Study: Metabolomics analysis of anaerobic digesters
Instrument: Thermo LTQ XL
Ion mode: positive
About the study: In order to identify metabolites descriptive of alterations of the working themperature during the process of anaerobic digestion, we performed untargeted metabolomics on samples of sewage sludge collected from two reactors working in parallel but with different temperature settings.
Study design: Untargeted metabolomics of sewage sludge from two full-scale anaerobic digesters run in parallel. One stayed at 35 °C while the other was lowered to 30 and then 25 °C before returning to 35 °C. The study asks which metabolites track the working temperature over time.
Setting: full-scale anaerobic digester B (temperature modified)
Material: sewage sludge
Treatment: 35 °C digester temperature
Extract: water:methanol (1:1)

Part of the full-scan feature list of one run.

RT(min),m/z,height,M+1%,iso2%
5.54,169.951,1.0e4,-,-
5.54,397.294,9.1e3,-,-
5.54,325.072,9.0e3,-,-
5.56,386.238,4.7e4,-,-
5.56,123.092,1.5e4,-,-
5.56,162.946,1.4e4,-,-
5.56,89.079,8.3e3,-,-
5.57,112.050,4.0e5,-,-
5.57,287.116,1.1e5,14,-
5.57,350.290,1.7e4,-,-
5.57,272.258,1.3e4,-,-
5.57,149.022,1.2e4,-,-
5.57,407.167,1.2e4,-,-
5.57,307.035,8.4e3,-,-
5.59,111.066,4.1e4,-,-
5.60,333.263,1.6e4,-,-
5.62,181.028,2.2e4,-,-
5.62,105.042,1.9e4,-,-
5.62,184.928,8.5e3,-,-
5.63,146.980,2.2e5,-,-
5.63,111.066,3.4e4,-,-
5.63,325.072,1.1e4,-,-
5.65,404.248,3.0e4,26,-
5.68,118.086,2.8e4,-,-
5.68,387.241,1.2e4,-,-
5.68,288.117,1.2e4,-,-
5.69,60.044,3.7e5,-,-
5.69,69.044,3.1e5,-,-
5.69,74.096,5.1e4,-,-
5.69,268.097,1.8e4,-,-
5.71,152.056,1.4e5,-,-
5.72,88.075,2.6e5,-,-
5.72,114.091,1.6e4,-,-
5.72,80.993,1.6e4,-,-
5.72,286.121,1.3e4,-,-
5.72,325.072,1.1e4,-,-
5.74,432.280,9.8e4,20,-
5.74,105.042,1.8e4,-,-
5.74,199.180,1.1e4,-,-
5.75,288.109,6.4e4,9,-
